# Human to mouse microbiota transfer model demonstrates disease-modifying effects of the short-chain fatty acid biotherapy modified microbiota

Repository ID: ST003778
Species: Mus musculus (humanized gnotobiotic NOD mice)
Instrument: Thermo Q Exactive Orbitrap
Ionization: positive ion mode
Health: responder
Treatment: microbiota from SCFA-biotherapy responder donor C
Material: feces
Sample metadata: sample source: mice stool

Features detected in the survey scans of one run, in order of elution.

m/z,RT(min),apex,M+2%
437.3420,5.69,1.5e6,-
258.0976,5.69,1.2e6,-
144.1023,5.70,1.1e6,-
327.1358,5.70,9.9e5,-
243.1012,5.72,1.2e6,-
144.0658,5.72,1.1e6,-
171.0656,5.72,1.0e6,-
508.4008,5.73,3.4e6,-
475.3779,5.75,2.4e6,-
498.3951,5.76,1.1e6,-
241.0710,5.78,4.0e6,-
325.1547,5.78,1.7e6,-
340.2600,5.79,1.0e6,-
257.0812,5.82,3.1e6,-
269.0449,5.82,8.9e5,-
253.0711,5.84,5.1e6,-
274.0792,5.84,1.2e6,-
146.0603,5.84,1.2e6,-
362.2541,5.88,1.8e6,-
332.1132,5.88,1.4e6,-
230.0849,5.88,1.2e6,-
285.0759,5.88,1.2e6,-
212.1496,5.88,9.8e5,-
404.1334,5.88,9.4e5,-
195.0658,5.88,8.8e5,-
426.3219,5.90,3.4e6,-
324.1432,5.90,3.2e6,-
351.1543,5.90,2.7e6,-
231.1708,5.90,2.6e6,-
322.1275,5.90,2.6e6,-
280.1174,5.90,2.5e6,-
308.1121,5.90,1.8e6,-
271.1293,5.90,1.6e6,-
253.1184,5.90,1.5e6,-
368.1339,5.90,1.2e6,-
232.0973,5.90,9.5e5,-
185.1289,5.90,9.4e5,-
240.1236,5.91,4.7e6,-
380.1338,5.91,4.2e6,-
248.0923,5.91,3.1e6,-
355.1867,5.91,3.1e6,-
238.1079,5.91,2.5e6,-
282.0966,5.91,2.0e6,-
639.3245,5.91,1.8e6,-
250.1076,5.91,1.6e6,-
264.1233,5.91,1.5e6,-
152.0710,5.91,1.5e6,-
286.1285,5.91,1.5e6,-
240.0693,5.91,1.4e6,-
204.1235,5.91,1.4e6,-
307.1288,5.91,1.3e6,-
306.0972,5.91,1.3e6,-
237.1237,5.91,1.2e6,-
450.1774,5.91,1.1e6,-
227.1647,5.91,1.0e6,-
211.1699,5.91,9.7e5,-
268.1659,5.91,9.2e5,-
299.1599,5.91,9.1e5,-
220.0984,5.91,9.1e5,-
549.2919,5.91,9.0e5,-
148.0971,5.91,8.9e5,-
310.1285,5.93,4.1e6,-
256.1182,5.93,3.6e6,-
188.1287,5.93,3.2e6,-
222.0766,5.93,3.0e6,-
210.0767,5.93,2.8e6,-
273.1245,5.93,2.6e6,-
229.1439,5.93,2.5e6,-
242.1139,5.93,2.4e6,-
542.2722,5.93,2.3e6,-
229.1806,5.93,2.3e6,-
266.1387,5.93,2.2e6,-
231.1341,5.93,2.2e6,-
228.0871,5.93,2.0e6,-
320.1126,5.93,1.9e6,-
270.1337,5.93,1.9e6,-
252.1233,5.93,1.8e6,-
198.1131,5.93,1.6e6,-
293.1135,5.93,1.6e6,-
335.1247,5.93,1.6e6,-
314.1231,5.93,1.5e6,-
369.1667,5.93,1.3e6,-
376.1402,5.93,1.2e6,-
379.1514,5.93,1.2e6,-
245.1388,5.93,1.1e6,-
207.1134,5.93,1.1e6,-
353.1408,5.93,1.1e6,-
343.1298,5.93,1.0e6,-
309.2064,5.93,1.0e6,-
291.1956,5.93,9.8e5,-
287.1610,5.93,9.8e5,-
185.0814,5.93,9.8e5,-
393.2232,5.93,9.6e5,-
246.1237,5.93,9.4e5,-
221.0921,5.93,9.1e5,-
435.2238,5.93,8.9e5,-
299.1250,5.93,8.8e5,-
297.1434,5.94,4.6e6,-
269.1135,5.94,2.5e6,-
298.1277,5.94,2.1e6,-
240.0873,5.94,2.1e6,-
284.1117,5.94,2.0e6,-
281.1498,5.94,2.0e6,-
309.1440,5.94,1.9e6,-
295.1290,5.94,1.9e6,-
283.1285,5.94,1.9e6,-
316.1390,5.94,1.7e6,-
258.0801,5.94,1.6e6,-
305.1496,5.94,1.6e6,-
361.1399,5.94,1.4e6,-
165.0549,5.94,1.3e6,-
277.1185,5.94,1.3e6,-
301.1398,5.94,1.3e6,-
324.1074,5.94,1.2e6,-
168.0659,5.94,1.2e6,-
209.1541,5.94,1.1e6,-
273.1451,5.94,1.0e6,-
246.0977,5.94,1.0e6,-
364.1867,5.94,9.7e5,-
396.1653,5.94,9.5e5,-
193.0977,5.94,9.4e5,-
307.1658,5.94,9.1e5,-
407.1823,5.94,9.1e5,-
364.2695,5.94,8.8e5,-
266.1023,5.96,3.5e6,-
258.1340,5.96,3.3e6,-
196.0974,5.96,2.8e6,-
292.1176,5.96,2.7e6,-
252.0869,5.96,2.4e6,-
294.1326,5.96,2.2e6,-
224.0921,5.96,2.1e6,-
325.0917,5.96,2.0e6,-
262.1074,5.96,1.8e6,-
303.1346,5.96,1.7e6,-
326.1230,5.96,1.5e6,-
251.1029,5.96,1.5e6,-
234.1339,5.96,1.3e6,-
129.0549,5.96,1.1e6,-
206.1027,5.96,1.1e6,-
381.1667,5.96,1.1e6,-
347.1606,5.96,1.0e6,-
284.1486,5.96,9.2e5,-
218.1390,5.96,9.0e5,-
181.0976,5.96,9.0e5,-
331.1297,5.96,9.0e5,-
348.1081,5.96,8.8e5,-
183.0657,5.96,8.7e5,-
352.1380,5.97,4.8e6,-
255.0863,5.97,3.9e6,-
226.1078,5.97,3.7e6,-
296.1129,5.97,3.1e6,-
214.1080,5.97,2.8e6,-
282.1327,5.97,2.4e6,-
306.1486,5.97,2.4e6,-
254.1142,5.97,2.1e6,-
232.1184,5.97,1.9e6,-
265.1183,5.97,1.8e6,-
180.0660,5.97,1.7e6,-
312.1433,5.97,1.7e6,-
186.1130,5.97,1.5e6,-
300.1440,5.97,1.3e6,-
233.1506,5.97,1.2e6,-
281.1135,5.97,1.1e6,-
176.0922,5.97,1.0e6,-
239.1028,5.97,1.0e6,-
444.2131,5.97,9.8e5,-
300.1076,5.97,9.6e5,-
245.1500,5.97,9.5e5,-
367.1870,5.97,9.4e5,-
215.1394,5.97,9.1e5,-
270.0976,5.99,3.9e6,-
294.0972,5.99,3.4e6,-
174.1129,5.99,3.3e6,-
281.0921,5.99,3.2e6,-
186.0766,5.99,3.2e6,-
182.0811,5.99,2.8e6,-
203.1394,5.99,2.4e6,-
255.1342,5.99,2.3e6,-
365.1451,5.99,2.1e6,-
310.0910,5.99,2.1e6,-
340.1386,5.99,2.0e6,-
225.0762,5.99,1.9e6,-
201.0763,5.99,1.8e6,-
326.1593,5.99,1.7e6,-
170.0816,5.99,1.7e6,-
338.1381,5.99,1.6e6,-
194.0820,5.99,1.4e6,-
223.1081,5.99,1.3e6,-
256.1299,5.99,1.2e6,-
262.1291,5.99,1.2e6,-
218.0928,5.99,1.2e6,-
228.0691,5.99,1.1e6,-
276.0873,5.99,1.1e6,-
251.1261,5.99,1.1e6,-
200.0923,6.00,4.7e6,-
225.1237,6.00,4.3e6,-
211.1082,6.00,3.9e6,-
243.0869,6.00,3.9e6,-
254.1026,6.00,3.3e6,-
172.0972,6.00,2.9e6,-
183.1133,6.00,2.9e6,-
202.1079,6.00,2.2e6,-
242.1026,6.00,2.1e6,-
184.0973,6.00,2.0e6,-
267.1341,6.00,2.0e6,-
342.1542,6.00,2.0e6,-
220.1183,6.00,1.6e6,-
140.0709,6.00,1.5e6,-
302.1235,6.00,1.2e6,-
378.1185,6.00,1.1e6,-
383.1532,6.00,1.1e6,-
167.0819,6.00,1.1e6,-
322.1429,6.00,1.0e6,-
215.1029,6.00,9.8e5,-
370.1495,6.00,9.7e5,-
261.1450,6.00,9.0e5,-
398.1441,6.00,9.0e5,-
268.1179,6.02,2.7e6,-
229.1183,6.02,2.2e6,-
311.1834,6.02,1.4e6,-
266.1244,6.02,1.3e6,-
217.0643,6.02,1.1e6,-
313.1123,6.02,9.9e5,-
110.0602,6.02,9.7e5,-
301.1765,6.02,9.6e5,-
224.1034,6.03,4.9e6,-
248.1141,6.03,2.4e6,-
216.1235,6.03,2.3e6,-
228.1234,6.03,2.2e6,-
130.0865,6.03,1.6e6,-
354.1544,6.03,1.6e6,-
284.1255,6.03,1.6e6,-
301.1191,6.03,1.2e6,-
166.0867,6.03,1.1e6,-
382.1492,6.05,4.4e6,-
244.1184,6.05,2.2e6,-
190.1079,6.05,1.9e6,-
226.1191,6.05,1.9e6,-
188.0922,6.05,1.8e6,-
189.0696,6.05,1.5e6,-
220.0898,6.05,1.3e6,-
264.0869,6.05,1.3e6,-
238.1287,6.05,1.2e6,-
367.1512,6.05,1.1e6,-
287.0710,6.05,1.0e6,-
355.1507,6.05,1.0e6,-
268.1299,6.05,9.8e5,-
190.0716,6.05,9.5e5,-
423.1784,6.05,9.4e5,-
393.1666,6.05,9.2e5,-
312.1078,6.07,5.0e6,-
101.0792,6.07,4.0e6,-
283.1416,6.07,3.3e6,-
241.1179,6.07,1.8e6,-
262.1653,6.07,1.7e6,-
218.1028,6.07,1.7e6,-
310.1468,6.07,1.5e6,-
192.0691,6.07,1.4e6,-
334.0895,6.07,1.4e6,-
111.0443,6.07,1.4e6,-
304.1393,6.07,1.3e6,-
226.0824,6.07,1.2e6,-
192.1388,6.07,1.0e6,-
151.0968,6.08,2.7e6,-
351.1681,6.08,1.7e6,-
260.1135,6.08,1.7e6,-
174.0765,6.08,1.7e6,-
274.1290,6.08,1.5e6,-
283.1080,6.08,1.4e6,-
192.0872,6.08,1.1e6,-
563.1377,6.10,1.8e6,-
236.0924,6.11,2.5e6,-
203.0918,6.11,9.1e5,-
198.0767,6.13,2.2e6,-
141.1138,6.14,1.6e6,-
237.0871,6.17,9.9e5,-
276.1082,6.17,9.2e5,-
476.4108,6.17,9.1e5,-
323.1240,6.19,9.3e5,-
309.0375,6.22,2.6e6,-
170.1009,6.22,2.3e6,-
118.0864,6.22,1.1e6,-
128.0708,6.22,9.8e5,-
168.1234,6.25,1.0e6,-
156.0658,6.26,1.8e6,-
285.1573,6.34,1.1e6,-
156.0852,6.40,1.3e6,-
134.0814,6.42,1.9e6,-
195.1232,6.57,3.3e6,-
222.1129,6.58,1.4e6,-
229.1437,6.60,1.1e6,-
239.0557,6.60,1.0e6,-
240.0692,6.60,1.0e6,-
425.1928,6.61,1.6e6,-
269.1132,6.61,1.3e6,-
130.1593,6.63,1.0e6,-
124.0589,6.66,2.7e6,-
188.1287,6.66,1.2e6,-
563.1376,6.67,2.1e6,-
197.0926,6.69,1.5e6,-
235.0606,6.69,1.4e6,-
190.0503,6.74,1.8e6,-
158.0816,6.77,2.7e6,-
161.1007,6.78,1.8e6,-
142.0866,6.83,3.4e6,-
128.9537,6.83,1.3e6,-
124.0395,6.84,1.1e6,-
127.0504,6.95,1.3e6,-
301.1035,7.06,1.4e6,-
274.1004,7.11,1.0e6,-
452.3223,7.21,1.6e6,-
295.0806,7.21,1.5e6,-
276.1961,7.36,2.0e6,-
144.9825,7.47,2.9e6,-
273.0760,7.49,1.5e6,-
538.2824,7.49,1.4e6,-
181.0501,7.49,1.3e6,-
146.9807,7.49,1.2e6,-
498.2888,7.49,1.0e6,-
325.1548,7.50,9.5e5,-
195.1234,7.50,9.2e5,-
400.2448,7.52,1.0e6,-
310.2743,7.52,9.7e5,-
274.1081,7.53,2.5e6,-
516.3002,7.53,1.9e6,-
231.1709,7.53,1.8e6,-
586.3420,7.55,3.2e6,-
568.3414,7.55,2.0e6,-
943.5266,7.55,1.2e6,-
362.2542,7.56,4.2e6,-
309.2064,7.56,2.3e6,-
291.1960,7.56,1.4e6,-
621.3144,7.56,1.3e6,-
293.2122,7.56,9.6e5,-
603.3035,7.56,9.3e5,-
630.2992,7.58,4.3e6,-
355.1864,7.58,2.4e6,-
453.8456,7.58,1.9e6,-
549.3254,7.58,1.6e6,-
651.3610,7.58,1.5e6,-
393.2253,7.58,1.5e6,-
311.2218,7.58,9.2e5,-
639.3248,7.59,5.1e6,-
482.3247,7.59,3.7e6,-
611.2670,7.59,2.5e6,-
464.3134,7.59,2.0e6,-
238.0716,7.59,2.0e6,-
273.0851,7.59,1.6e6,-
543.2753,7.59,1.4e6,-
113.3349,7.59,1.0e6,-
369.1666,7.59,8.9e5,-
346.1290,7.59,8.8e5,-
338.1224,7.61,1.5e6,-
291.1334,7.61,1.5e6,-
361.1756,7.61,1.2e6,-
510.3568,7.61,1.1e6,-
549.2910,7.62,2.3e6,-
701.4955,7.62,2.3e6,-
250.1918,7.62,1.9e6,-
350.1236,7.62,1.8e6,-
337.1399,7.62,1.8e6,-
238.1289,7.62,1.6e6,-
338.1600,7.62,1.5e6,-
391.1519,7.62,1.3e6,-
421.1618,7.62,1.3e6,-
86.2071,7.62,9.8e5,-
380.1341,7.64,4.8e6,-
219.0870,7.64,4.1e6,-
438.2994,7.64,3.2e6,-
323.1599,7.64,3.1e6,-
280.1177,7.64,3.0e6,-
253.0714,7.64,3.0e6,-
333.1448,7.64,2.6e6,-
278.1021,7.64,2.6e6,-
279.1348,7.64,2.6e6,-
478.2937,7.64,2.4e6,-
264.0870,7.64,2.2e6,-
343.1296,7.64,2.1e6,-
285.1247,7.64,2.0e6,-
368.1344,7.64,1.9e6,-
395.1820,7.64,1.5e6,-
408.1663,7.64,1.5e6,-
356.1338,7.64,1.5e6,-
317.1507,7.64,1.5e6,-
316.3219,7.64,1.3e6,-
308.1500,7.64,1.3e6,-
423.1779,7.64,1.3e6,-
367.1869,7.64,1.1e6,-
379.1865,7.64,8.9e5,-
254.1506,7.65,5.1e6,-
310.1289,7.65,5.0e6,-
352.1390,7.65,4.9e6,-
325.1755,7.65,4.7e6,-
323.1241,7.65,4.7e6,-
344.2797,7.65,4.4e6,-
326.1593,7.65,4.1e6,-
298.0969,7.65,3.8e6,-
168.1136,7.65,3.8e6,-
294.1329,7.65,3.7e6,-
263.1395,7.65,3.7e6,-
